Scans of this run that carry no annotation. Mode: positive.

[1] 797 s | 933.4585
BEGIN PEAKS
916.5502 / 38
915.4839 / 156
907.4955 / 31
902.6753 / 35
899.9210 / 59
897.1609 / 52
868.1194 / 29
846.5181 / 40
487.2821 / 463
447.1557 / 999
431.3122 / 140
391.1984 / 339
375.1380 / 217
335.0773 / 72
END PEAKS

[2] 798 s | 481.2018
BEGIN PEAKS
463.2997 / 87
451.2200 / 20
449.2431 / 159
448.2869 / 20
425.1404 / 999
424.1076 / 249
423.3305 / 49
394.2516 / 20
327.0986 / 91
309.2240 / 24
END PEAKS

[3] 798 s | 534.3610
BEGIN PEAKS
534.3581 / 182
492.8815 / 379
489.3027 / 422
475.8721 / 214
474.8709 / 999
433.2404 / 494
432.2371 / 237
415.8572 / 159
377.1778 / 247
376.1758 / 171
347.9222 / 275
322.9143 / 176
304.9041 / 117
288.9084 / 110
END PEAKS

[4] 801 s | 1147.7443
BEGIN PEAKS
1147.7328 / 999
1144.6963 / 126
1132.6555 / 178
1129.9054 / 329
1124.8419 / 215
1121.1887 / 135
1115.8574 / 193
1105.3998 / 133
1094.7402 / 204
1073.6769 / 243
1046.4448 / 143
1044.6124 / 187
944.7571 / 114
532.2941 / 152
END PEAKS

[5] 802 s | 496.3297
BEGIN PEAKS
479.1419 / 64
478.2927 / 999
476.2865 / 44
440.1132 / 645
439.2028 / 154
434.7128 / 22
370.1557 / 86
186.0423 / 44
185.0968 / 63
184.1145 / 230
104.1440 / 34
END PEAKS

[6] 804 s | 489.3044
BEGIN PEAKS
431.2260 / 82
388.9557 / 47
377.1774 / 999
376.1744 / 628
375.1750 / 51
321.1146 / 403
320.1126 / 544
319.1087 / 185
264.0477 / 145
263.0462 / 74
245.0141 / 35
189.2332 / 37
184.0735 / 55
104.0639 / 36
END PEAKS

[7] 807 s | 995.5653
BEGIN PEAKS
940.5715 / 217
939.5038 / 521
883.5925 / 43
510.4709 / 20
509.2862 / 999
END PEAKS

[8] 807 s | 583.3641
BEGIN PEAKS
566.3341 / 43
565.0640 / 149
548.0076 / 69
543.2816 / 999
537.3878 / 73
527.3423 / 76
526.2011 / 30
525.2476 / 560
510.2215 / 64
509.1195 / 69
437.3499 / 43
436.3086 / 70
401.3275 / 81
397.1547 / 92
END PEAKS

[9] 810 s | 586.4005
BEGIN PEAKS
582.1681 / 25
569.0737 / 100
568.2838 / 58
563.3231 / 187
546.2189 / 105
545.2689 / 999
531.2009 / 25
530.0775 / 35
529.3716 / 23
527.4646 / 39
526.2656 / 148
487.4053 / 89
481.2780 / 21
345.1727 / 21
END PEAKS

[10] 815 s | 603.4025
BEGIN PEAKS
585.5996 / 130
561.2856 / 274
560.2738 / 98
559.6155 / 94
547.2953 / 999
545.4272 / 450
543.2620 / 735
540.3781 / 103
527.1133 / 184
501.2742 / 127
491.2772 / 116
489.3816 / 85
487.2836 / 82
410.2557 / 180
END PEAKS

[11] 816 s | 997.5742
BEGIN PEAKS
990.6538 / 54
978.6542 / 27
958.3301 / 27
942.4209 / 152
941.5876 / 899
940.5847 / 999
939.5223 / 49
936.7128 / 38
885.2800 / 46
511.3762 / 183
510.3263 / 329
509.4761 / 140
END PEAKS

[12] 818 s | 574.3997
BEGIN PEAKS
565.5852 / 46
557.2864 / 103
556.2996 / 894
539.3356 / 48
530.3765 / 51
529.5358 / 54
488.3210 / 111
487.3881 / 999
469.3060 / 142
431.3021 / 77
427.3654 / 340
420.3581 / 44
389.3038 / 886
324.1493 / 38
END PEAKS

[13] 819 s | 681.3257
BEGIN PEAKS
671.1884 / 700
664.4506 / 650
663.6825 / 562
662.9702 / 622
649.0162 / 364
646.3224 / 515
625.7264 / 444
607.0088 / 984
602.5498 / 677
587.3099 / 383
503.2558 / 999
441.5096 / 497
274.0048 / 363
195.0614 / 650
END PEAKS

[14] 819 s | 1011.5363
BEGIN PEAKS
1011.5329 / 999
956.4694 / 386
955.4730 / 645
900.4174 / 102
899.4041 / 263
788.4903 / 51
606.4601 / 63
543.2534 / 62
456.4222 / 53
379.7980 / 53
357.7093 / 54
213.7849 / 53
120.0756 / 50
106.8937 / 52
END PEAKS

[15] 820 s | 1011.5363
BEGIN PEAKS
993.7916 / 79
993.1821 / 88
980.3176 / 34
971.6591 / 73
956.6038 / 317
955.6106 / 999
953.5438 / 37
931.3160 / 38
899.6029 / 29
870.2966 / 25
867.3213 / 56
825.5503 / 31
642.1206 / 26
533.3214 / 27
END PEAKS

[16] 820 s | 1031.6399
BEGIN PEAKS
1013.8945 / 206
1013.2069 / 60
999.1132 / 41
988.6047 / 42
976.6101 / 384
975.5736 / 999
974.4617 / 367
971.6820 / 65
957.5570 / 45
928.8163 / 60
920.6130 / 60
919.7604 / 123
789.0880 / 36
529.1713 / 60
END PEAKS

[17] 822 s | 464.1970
BEGIN PEAKS
447.2765 / 999
435.1260 / 159
433.0691 / 287
408.1392 / 924
407.1741 / 638
404.9235 / 334
387.3725 / 240
353.0307 / 103
310.1168 / 90
298.0071 / 89
270.3034 / 117
257.9175 / 139
256.9752 / 359
232.0233 / 94
END PEAKS

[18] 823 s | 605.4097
BEGIN PEAKS
587.3346 / 680
562.3597 / 174
549.2758 / 414
547.4083 / 535
546.4131 / 351
545.3062 / 264
488.3980 / 156
443.4230 / 142
363.3269 / 890
317.0342 / 592
289.2660 / 999
271.2437 / 767
267.2977 / 260
265.3235 / 769
END PEAKS

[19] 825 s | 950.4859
BEGIN PEAKS
946.3303 / 290
940.6511 / 399
934.8838 / 244
932.3740 / 999
930.2679 / 379
921.3335 / 208
908.3594 / 281
889.4357 / 238
729.2194 / 257
669.3225 / 194
579.2445 / 183
503.9054 / 442
502.2392 / 433
418.1039 / 202
END PEAKS

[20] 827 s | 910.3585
BEGIN PEAKS
902.8596 / 147
902.0339 / 118
894.5188 / 91
893.8064 / 72
892.5796 / 999
886.7324 / 154
852.2860 / 107
849.3510 / 172
813.8215 / 80
778.4344 / 213
650.5800 / 198
645.6897 / 89
417.3633 / 117
267.2842 / 87
END PEAKS

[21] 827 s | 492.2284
BEGIN PEAKS
475.2761 / 42
451.2348 / 35
448.0282 / 68
447.2620 / 999
412.1049 / 42
391.2789 / 123
369.2062 / 37
100.9644 / 31
END PEAKS

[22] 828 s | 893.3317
BEGIN PEAKS
545.3461 / 73
522.4184 / 65
447.1694 / 706
431.8333 / 57
420.4106 / 58
391.1077 / 999
375.1567 / 93
343.0775 / 70
335.0432 / 573
259.0129 / 188
179.0460 / 146
161.0359 / 626
154.9696 / 70
106.8913 / 62
END PEAKS

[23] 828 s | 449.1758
BEGIN PEAKS
449.1750 / 570
393.1125 / 621
392.1102 / 190
337.0493 / 587
336.0476 / 292
261.0175 / 235
260.0160 / 161
259.0125 / 161
181.0513 / 122
180.0501 / 160
179.0464 / 311
163.0405 / 346
162.0395 / 514
161.0359 / 999
END PEAKS

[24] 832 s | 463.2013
BEGIN PEAKS
463.2010 / 621
407.1013 / 458
353.1871 / 139
351.0391 / 107
323.1740 / 50
257.0332 / 999
227.0226 / 78
211.0723 / 128
193.0622 / 206
179.0464 / 95
163.0515 / 148
147.0205 / 162
117.0099 / 100
111.0206 / 213
END PEAKS

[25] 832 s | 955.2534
BEGIN PEAKS
527.1011 / 223
509.2606 / 23
509.0909 / 999
493.0600 / 876
453.0283 / 189
431.1383 / 52
399.0778 / 26
359.0465 / 32
349.0621 / 35
333.0309 / 78
258.9786 / 42
240.9682 / 160
END PEAKS

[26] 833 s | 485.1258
BEGIN PEAKS
335.0322 / 909
299.2212 / 999
184.0740 / 699
169.8506 / 561
END PEAKS

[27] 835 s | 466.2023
BEGIN PEAKS
449.2038 / 999
448.3749 / 106
434.2126 / 151
433.2534 / 25
410.2160 / 76
409.3271 / 27
388.0524 / 119
259.1309 / 62
258.0201 / 26
END PEAKS

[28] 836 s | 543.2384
BEGIN PEAKS
527.1552 / 26
526.1738 / 226
525.2242 / 142
524.6008 / 38
487.4022 / 33
485.0297 / 21
484.2355 / 999
483.2486 / 447
351.0625 / 20
END PEAKS

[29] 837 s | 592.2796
BEGIN PEAKS
575.2887 / 221
574.3431 / 999
549.5750 / 33
548.6214 / 34
534.1766 / 42
532.1774 / 167
531.4922 / 22
518.2845 / 52
505.1055 / 29
487.4292 / 21
309.3156 / 20
253.2270 / 38
146.1475 / 146
128.0008 / 32
END PEAKS

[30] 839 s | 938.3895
BEGIN PEAKS
933.0414 / 136
920.2566 / 999
916.6414 / 257
912.3867 / 204
907.4335 / 129
905.6647 / 324
902.4515 / 410
900.2892 / 146
892.5587 / 229
877.6573 / 250
797.2499 / 169
708.6638 / 365
617.6606 / 133
561.3601 / 136
END PEAKS

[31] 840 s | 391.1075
BEGIN PEAKS
335.0410 / 999
279.1135 / 134
261.0278 / 24
240.9914 / 28
167.0050 / 22
160.9704 / 187
148.9647 / 74
END PEAKS

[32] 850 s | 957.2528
BEGIN PEAKS
529.0994 / 201
511.0890 / 988
510.0934 / 102
509.0907 / 84
495.0580 / 999
494.0632 / 109
493.0596 / 88
455.0270 / 210
431.1379 / 52
361.0448 / 38
351.0605 / 33
335.0290 / 95
260.9771 / 42
242.9664 / 175
END PEAKS

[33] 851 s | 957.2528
BEGIN PEAKS
957.2626 / 50
779.2976 / 21
689.1414 / 46
688.1226 / 21
511.9136 / 22
511.0651 / 999
510.1093 / 364
509.0855 / 309
495.0897 / 87
494.0797 / 35
493.0784 / 28
END PEAKS

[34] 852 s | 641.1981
BEGIN PEAKS
585.2340 / 43
195.0355 / 999
135.0806 / 43
116.9679 / 144
END PEAKS

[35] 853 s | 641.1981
BEGIN PEAKS
623.9663 / 643
622.9243 / 511
612.0043 / 148
598.1284 / 43
594.0297 / 166
593.0480 / 74
585.3727 / 999
538.2645 / 174
523.2906 / 93
486.3148 / 87
438.2484 / 151
418.1147 / 91
404.9335 / 234
355.0943 / 161
END PEAKS

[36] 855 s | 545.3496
BEGIN PEAKS
503.1192 / 25
447.1692 / 38
403.1269 / 22
185.0765 / 232
184.0730 / 999
105.1097 / 34
104.1069 / 172
99.0923 / 22
END PEAKS

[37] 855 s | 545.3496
BEGIN PEAKS
528.3735 / 106
527.3989 / 999
526.5348 / 81
515.1634 / 23
486.2642 / 52
485.2025 / 177
460.5075 / 25
459.3525 / 104
447.1996 / 55
441.2763 / 128
367.1550 / 23
207.9395 / 43
185.0822 / 114
184.0580 / 370
END PEAKS

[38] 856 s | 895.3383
BEGIN PEAKS
892.6302 / 37
891.5789 / 29
877.5543 / 83
863.5070 / 25
815.3274 / 24
807.7317 / 23
778.0782 / 32
449.1548 / 668
448.2471 / 999
447.1538 / 699
393.1910 / 187
392.1752 / 256
391.0606 / 321
335.0257 / 42
END PEAKS

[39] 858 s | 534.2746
BEGIN PEAKS
493.8802 / 93
492.8813 / 377
475.8726 / 262
474.8707 / 999
433.8669 / 87
431.8525 / 74
415.8580 / 185
347.9220 / 308
322.9138 / 207
317.9118 / 125
306.9195 / 107
304.9033 / 148
300.9093 / 182
288.9085 / 308
END PEAKS

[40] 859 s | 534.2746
BEGIN PEAKS
525.3674 / 232
517.2508 / 132
516.3128 / 615
504.1033 / 136
490.9784 / 187
489.2875 / 999
488.1960 / 248
474.8579 / 988
473.9534 / 908
473.2412 / 413
447.2022 / 587
442.3020 / 128
433.3319 / 165
195.0534 / 311
END PEAKS

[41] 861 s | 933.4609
BEGIN PEAKS
924.3933 / 25
918.9146 / 26
915.5024 / 105
911.1553 / 29
872.6061 / 27
846.5834 / 52
487.3470 / 424
485.3120 / 30
448.1322 / 28
447.1758 / 999
431.3276 / 165
391.1563 / 203
375.2375 / 87
335.0724 / 55
END PEAKS

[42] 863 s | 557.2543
BEGIN PEAKS
540.4144 / 443
539.2606 / 999
529.2830 / 80
526.7551 / 81
521.1935 / 104
513.5012 / 81
512.3096 / 117
499.3027 / 79
497.1081 / 151
495.0380 / 76
483.2658 / 90
477.2383 / 96
371.2055 / 153
351.1364 / 83
END PEAKS

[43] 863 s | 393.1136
BEGIN PEAKS
393.1130 / 999
337.0491 / 746
336.0474 / 186
335.0425 / 36
243.0679 / 60
241.0640 / 33
181.0513 / 159
180.0498 / 189
179.0464 / 297
175.0156 / 31
163.0404 / 440
162.0394 / 510
161.0360 / 979
147.0207 / 48
END PEAKS

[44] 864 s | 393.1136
BEGIN PEAKS
384.2042 / 32
375.0367 / 20
338.1454 / 37
336.9944 / 999
336.0302 / 224
335.0283 / 37
243.0974 / 44
239.0828 / 31
162.9511 / 45
162.0540 / 29
161.0417 / 90
133.0073 / 30
END PEAKS

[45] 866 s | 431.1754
BEGIN PEAKS
431.1736 / 999
413.3383 / 15
375.1537 / 440
353.2265 / 17
335.1556 / 250
320.9029 / 159
318.9566 / 133
279.1702 / 40
271.1837 / 102
243.0092 / 19
241.1111 / 34
223.0345 / 15
215.0974 / 26
159.0141 / 13
END PEAKS

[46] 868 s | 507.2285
BEGIN PEAKS
489.2086 / 167
475.2661 / 28
465.4658 / 34
464.2265 / 35
463.1912 / 87
449.2314 / 65
447.1573 / 74
420.3263 / 999
419.2783 / 218
409.3293 / 43
383.1436 / 32
266.3108 / 64
265.2557 / 71
154.9825 / 50
END PEAKS

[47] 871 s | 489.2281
BEGIN PEAKS
481.4250 / 72
480.6876 / 30
472.4604 / 93
471.3841 / 238
470.6621 / 56
457.6974 / 40
447.0926 / 45
433.2595 / 999
432.3446 / 309
431.2061 / 36
429.0694 / 145
401.1356 / 146
377.2812 / 105
376.2289 / 78
END PEAKS

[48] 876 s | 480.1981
BEGIN PEAKS
480.1982 / 514
354.1909 / 211
339.2798 / 340
337.2725 / 98
324.1800 / 119
274.0318 / 491
273.0284 / 999
243.0182 / 210
209.0568 / 202
179.0464 / 224
148.0237 / 105
147.0204 / 300
127.0153 / 413
117.0100 / 370
END PEAKS

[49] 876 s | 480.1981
BEGIN PEAKS
463.1766 / 232
462.2161 / 247
448.2971 / 38
435.3627 / 60
425.1139 / 52
424.1871 / 75
423.0943 / 47
339.2814 / 521
338.2990 / 108
337.3276 / 112
273.9805 / 464
272.9834 / 999
195.0745 / 56
146.9619 / 60
END PEAKS

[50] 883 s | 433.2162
BEGIN PEAKS
377.0895 / 42
322.9167 / 30
320.9199 / 51
244.9972 / 31
212.9465 / 33
210.9499 / 306
208.9529 / 227
193.1010 / 302
105.0336 / 68
98.9843 / 999
END PEAKS

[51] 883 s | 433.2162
BEGIN PEAKS
433.2117 / 461
424.8250 / 152
415.1644 / 985
377.1635 / 168
323.9495 / 57
322.9110 / 752
321.9348 / 105
320.8730 / 999
319.0081 / 121
313.1367 / 74
309.1357 / 370
210.9753 / 55
208.9362 / 72
105.0129 / 255
END PEAKS

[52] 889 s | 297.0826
BEGIN PEAKS
281.0725 / 999
279.1571 / 395
261.2581 / 62
219.1033 / 542
205.1371 / 47
193.1115 / 37
181.1864 / 32
END PEAKS

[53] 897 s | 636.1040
BEGIN PEAKS
618.4506 / 999
617.7548 / 117
600.3184 / 29
593.4430 / 26
574.9326 / 23
END PEAKS

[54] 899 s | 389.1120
BEGIN PEAKS
379.8091 / 98
371.2137 / 478
361.3829 / 123
358.7032 / 89
357.4206 / 73
353.2535 / 232
333.1992 / 999
325.2749 / 58
269.2113 / 172
251.1557 / 63
186.2386 / 145
184.0925 / 63
173.1650 / 111
148.1789 / 71
END PEAKS

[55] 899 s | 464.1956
BEGIN PEAKS
408.1043 / 999
407.1013 / 214
405.2398 / 686
352.0419 / 295
351.0404 / 98
276.0111 / 121
275.0073 / 347
270.2419 / 276
257.0330 / 130
242.1746 / 165
181.0247 / 66
176.9917 / 222
171.1382 / 270
163.0152 / 177
END PEAKS

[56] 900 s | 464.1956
BEGIN PEAKS
455.7230 / 121
447.2292 / 999
446.2946 / 314
445.4672 / 64
433.2567 / 102
409.1335 / 185
408.1637 / 829
407.2545 / 348
405.2824 / 577
404.2664 / 83
310.3359 / 115
298.2335 / 66
258.0933 / 83
257.0271 / 68
END PEAKS

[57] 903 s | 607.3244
BEGIN PEAKS
607.3294 / 999
589.2344 / 261
579.1201 / 52
564.1653 / 398
556.3196 / 47
551.4654 / 57
548.0323 / 77
532.9565 / 34
531.7103 / 43
511.2163 / 38
477.1776 / 31
360.2778 / 38
266.2350 / 41
265.3340 / 122
END PEAKS

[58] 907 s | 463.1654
BEGIN PEAKS
463.1686 / 434
407.1014 / 999
351.0389 / 216
275.0077 / 248
257.0335 / 41
176.9921 / 35
147.1167 / 29
END PEAKS

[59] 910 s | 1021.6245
BEGIN PEAKS
1012.2072 / 136
1006.0607 / 143
1004.5159 / 194
1003.5536 / 518
991.7097 / 180
985.7609 / 361
978.7385 / 253
960.5051 / 999
931.1974 / 129
873.3235 / 135
856.0066 / 144
699.5608 / 249
698.2005 / 142
520.3605 / 941
END PEAKS

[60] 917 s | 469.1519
BEGIN PEAKS
452.2607 / 738
451.3617 / 999
450.2850 / 635
426.0384 / 44
425.0839 / 69
416.1749 / 53
395.3185 / 68
375.2563 / 132
354.2336 / 46
347.2363 / 52
346.2979 / 49
201.1723 / 50
184.0458 / 188
104.1391 / 55
END PEAKS

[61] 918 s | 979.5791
BEGIN PEAKS
963.4001 / 23
962.6224 / 60
948.3790 / 21
918.6926 / 85
838.2971 / 21
837.6331 / 32
659.1065 / 21
633.3274 / 31
502.3303 / 999
484.3557 / 134
478.2848 / 594
460.2996 / 130
361.3895 / 70
337.3168 / 104
END PEAKS

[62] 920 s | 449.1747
BEGIN PEAKS
431.3116 / 88
430.6678 / 35
417.1780 / 275
393.1557 / 491
392.1324 / 154
337.0876 / 208
336.0928 / 66
335.1511 / 50
279.1603 / 36
273.2339 / 31
261.1046 / 34
259.0519 / 33
242.9453 / 999
147.1053 / 66
END PEAKS

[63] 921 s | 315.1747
BEGIN PEAKS
297.1269 / 114
195.0251 / 82
193.0194 / 186
121.0104 / 31
117.0381 / 999
END PEAKS

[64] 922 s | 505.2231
BEGIN PEAKS
489.2499 / 48
488.3174 / 999
487.3180 / 722
485.3683 / 44
462.3502 / 23
449.2001 / 58
364.3011 / 124
363.3516 / 41
362.2479 / 64
END PEAKS

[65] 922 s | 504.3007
BEGIN PEAKS
487.2961 / 90
449.1740 / 50
431.2332 / 239
375.1698 / 223
363.2796 / 999
362.2753 / 171
361.2719 / 178
332.2845 / 127
331.2819 / 55
330.2780 / 58
203.1789 / 67
119.0859 / 49
104.1074 / 50
95.0851 / 52
END PEAKS

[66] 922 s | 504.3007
BEGIN PEAKS
487.3149 / 575
486.3090 / 999
484.3331 / 46
443.2680 / 32
363.3206 / 217
362.3387 / 48
361.3635 / 50
END PEAKS

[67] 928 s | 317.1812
BEGIN PEAKS
300.2825 / 29
299.1563 / 303
256.2219 / 63
255.1968 / 69
196.1287 / 58
195.1183 / 185
194.0699 / 202
193.0943 / 95
121.0047 / 46
119.1169 / 303
118.0371 / 999
117.0271 / 804
107.0920 / 37
106.0975 / 97
END PEAKS

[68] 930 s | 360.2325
BEGIN PEAKS
341.9567 / 999
332.1480 / 206
319.0344 / 189
314.0608 / 215
304.1799 / 136
302.2028 / 98
300.1457 / 100
290.0909 / 95
239.1452 / 98
222.1066 / 93
184.1042 / 78
175.2000 / 192
165.9870 / 119
159.0653 / 90
END PEAKS

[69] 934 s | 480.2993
BEGIN PEAKS
463.1900 / 73
462.3086 / 999
461.3139 / 38
460.3244 / 46
419.2532 / 26
339.2671 / 216
338.2945 / 60
337.2672 / 53
END PEAKS

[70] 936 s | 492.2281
BEGIN PEAKS
488.0311 / 160
474.1562 / 999
447.1599 / 480
437.0915 / 160
436.4506 / 138
434.0464 / 340
432.8242 / 290
399.1582 / 130
393.9926 / 111
337.3280 / 90
310.1996 / 99
305.2667 / 115
267.2139 / 75
156.0255 / 130
END PEAKS

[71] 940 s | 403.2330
BEGIN PEAKS
393.4448 / 145
386.3169 / 270
385.3239 / 999
384.4504 / 266
360.7751 / 179
359.0883 / 216
347.2434 / 446
343.0761 / 244
329.3572 / 340
291.1547 / 154
289.2183 / 156
283.3487 / 436
281.2502 / 283
267.8635 / 224
END PEAKS

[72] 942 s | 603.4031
BEGIN PEAKS
594.5687 / 259
586.2922 / 320
585.3807 / 999
575.2257 / 314
545.4293 / 292
544.1566 / 204
543.0901 / 346
542.2031 / 289
522.9593 / 129
455.3229 / 170
379.3434 / 150
347.1740 / 125
341.3422 / 137
265.1922 / 354
END PEAKS

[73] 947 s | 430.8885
BEGIN PEAKS
413.1768 / 46
375.1038 / 57
371.1946 / 37
320.8769 / 999
318.8836 / 504
311.3404 / 64
210.9364 / 53
208.8771 / 95
165.0720 / 29
END PEAKS

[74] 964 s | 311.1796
BEGIN PEAKS
293.1968 / 108
283.2642 / 27
279.2866 / 68
233.1012 / 999
219.1870 / 79
207.1427 / 146
205.1156 / 208
193.1592 / 63
181.1174 / 139
167.0892 / 154
143.0381 / 30
135.0633 / 22
131.1690 / 23
105.0451 / 94
END PEAKS

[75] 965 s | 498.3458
BEGIN PEAKS
498.3453 / 30
480.3341 / 31
365.0205 / 26
186.0774 / 317
185.0767 / 417
184.0731 / 999
104.1071 / 68
END PEAKS

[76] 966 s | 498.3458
BEGIN PEAKS
481.0248 / 52
480.3857 / 999
466.1151 / 36
454.4156 / 45
442.4360 / 22
439.9829 / 40
438.3549 / 43
400.2387 / 27
375.7578 / 27
365.2389 / 51
186.1271 / 211
184.9943 / 246
184.0129 / 530
104.0265 / 23
END PEAKS

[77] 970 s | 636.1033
BEGIN PEAKS
619.4940 / 117
618.4109 / 999
617.3449 / 137
616.0608 / 169
601.1923 / 112
576.4471 / 112
575.2561 / 157
533.1933 / 344
521.2842 / 103
455.4356 / 124
366.1799 / 130
323.9608 / 469
322.9992 / 162
296.0601 / 80
END PEAKS

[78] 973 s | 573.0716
BEGIN PEAKS
564.2025 / 270
556.3489 / 130
555.4286 / 999
554.4242 / 568
542.5508 / 219
531.2532 / 115
513.2796 / 196
512.2921 / 309
511.2015 / 696
499.3667 / 135
437.3719 / 130
411.3686 / 162
313.2981 / 130
260.9544 / 273
END PEAKS

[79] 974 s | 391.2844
BEGIN PEAKS
373.2017 / 294
363.1868 / 53
359.3662 / 71
355.2315 / 100
334.9958 / 718
333.2883 / 82
331.0620 / 99
279.0861 / 999
273.8287 / 78
261.1076 / 299
195.1099 / 79
166.9990 / 95
148.9748 / 636
113.0677 / 281
END PEAKS

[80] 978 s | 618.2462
BEGIN PEAKS
600.3128 / 143
345.9473 / 58
305.8889 / 999
END PEAKS

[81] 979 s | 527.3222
BEGIN PEAKS
527.3279 / 67
518.7070 / 46
510.2999 / 999
509.2596 / 223
484.3243 / 30
454.2201 / 415
453.4263 / 45
398.1159 / 437
342.2681 / 214
341.2693 / 42
191.0408 / 398
END PEAKS

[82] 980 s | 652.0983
BEGIN PEAKS
646.2027 / 165
635.1334 / 999
634.4294 / 737
633.4299 / 630
623.6987 / 139
622.3049 / 238
621.6747 / 121
619.4669 / 142
617.2380 / 123
607.3621 / 189
592.2436 / 185
591.4547 / 132
563.0600 / 154
171.0135 / 303
END PEAKS

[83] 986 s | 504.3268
BEGIN PEAKS
487.3688 / 103
486.3706 / 498
472.4657 / 32
461.2057 / 125
458.4633 / 24
448.9583 / 26
448.3410 / 31
445.1887 / 113
444.0555 / 39
443.2685 / 108
423.9384 / 32
416.1727 / 29
363.9029 / 88
363.2610 / 999
END PEAKS

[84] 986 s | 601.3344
BEGIN PEAKS
491.4471 / 53
460.2534 / 58
308.8780 / 58
262.0798 / 117
261.0373 / 61
203.0077 / 207
178.1150 / 75
177.1120 / 257
173.0206 / 90
134.0891 / 219
133.0858 / 999
117.0913 / 49
98.9839 / 207
90.0632 / 156
END PEAKS

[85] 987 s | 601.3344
BEGIN PEAKS
584.3882 / 146
583.4608 / 999
573.1234 / 191
562.4684 / 61
559.8926 / 48
558.1825 / 54
557.2231 / 36
542.3352 / 37
541.0797 / 94
539.9924 / 40
527.5146 / 42
481.4241 / 59
435.0932 / 47
415.1948 / 49
END PEAKS

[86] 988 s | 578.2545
BEGIN PEAKS
569.4496 / 30
561.2590 / 36
560.2300 / 773
519.3419 / 38
518.3456 / 137
517.2975 / 32
504.1730 / 51
488.2660 / 78
364.3087 / 33
321.9737 / 999
293.9770 / 125
278.0284 / 40
267.9625 / 120
249.9521 / 95
END PEAKS

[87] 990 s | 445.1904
BEGIN PEAKS
429.0943 / 34
427.3861 / 41
389.1328 / 999
353.2873 / 80
335.1273 / 671
333.0298 / 204
325.1663 / 36
279.1559 / 130
271.1550 / 367
243.1166 / 40
241.1635 / 247
223.0688 / 34
215.0989 / 157
159.0825 / 33
END PEAKS

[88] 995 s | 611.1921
BEGIN PEAKS
447.1687 / 667
356.0702 / 999
355.0694 / 668
285.0087 / 223
279.1140 / 475
271.2046 / 255
259.0125 / 939
223.0515 / 212
221.0838 / 234
215.1430 / 238
179.0464 / 310
165.0310 / 227
149.0388 / 228
117.0100 / 654
END PEAKS

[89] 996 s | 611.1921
BEGIN PEAKS
601.8757 / 142
593.4102 / 372
592.6544 / 451
579.2045 / 733
555.2162 / 284
551.7188 / 175
524.1458 / 189
523.1617 / 999
515.1574 / 162
447.2694 / 629
405.0447 / 361
356.0983 / 351
355.0585 / 226
258.9948 / 558
END PEAKS

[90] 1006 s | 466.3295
BEGIN PEAKS
449.4710 / 471
448.2506 / 999
421.2694 / 22
407.2668 / 76
406.1421 / 22
405.2405 / 25
325.2271 / 296
240.0132 / 339
184.0629 / 61
180.9944 / 251
125.0287 / 26
104.0612 / 344
END PEAKS

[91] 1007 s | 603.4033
BEGIN PEAKS
594.0208 / 96
585.2325 / 487
559.4366 / 193
557.4450 / 109
545.2543 / 136
542.8860 / 294
518.3747 / 457
507.3332 / 121
500.4496 / 347
484.1646 / 193
459.2836 / 114
379.3465 / 999
265.3203 / 233
262.0833 / 216
END PEAKS

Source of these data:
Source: Homo sapiens
Acquired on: LTQ Orbitrap Velos
Preparation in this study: MPLEx chloroform/methanol extraction of cell monolayers; lipid (organic) phase analysed by LC-MS/MS on an LTQ Orbitrap Velos, positive mode, C18 (HSST3) column.
Sample: treatment: mock infection; material: cultured lung cells, lipid extract; time: 36 h; extract: MPLEx chloroform/methanol, organic phase (lipids); method: lipidomics LC-MS/MS, positive mode, C18 column, LTQ Orbitrap Velos; strain: Calu-3
Study: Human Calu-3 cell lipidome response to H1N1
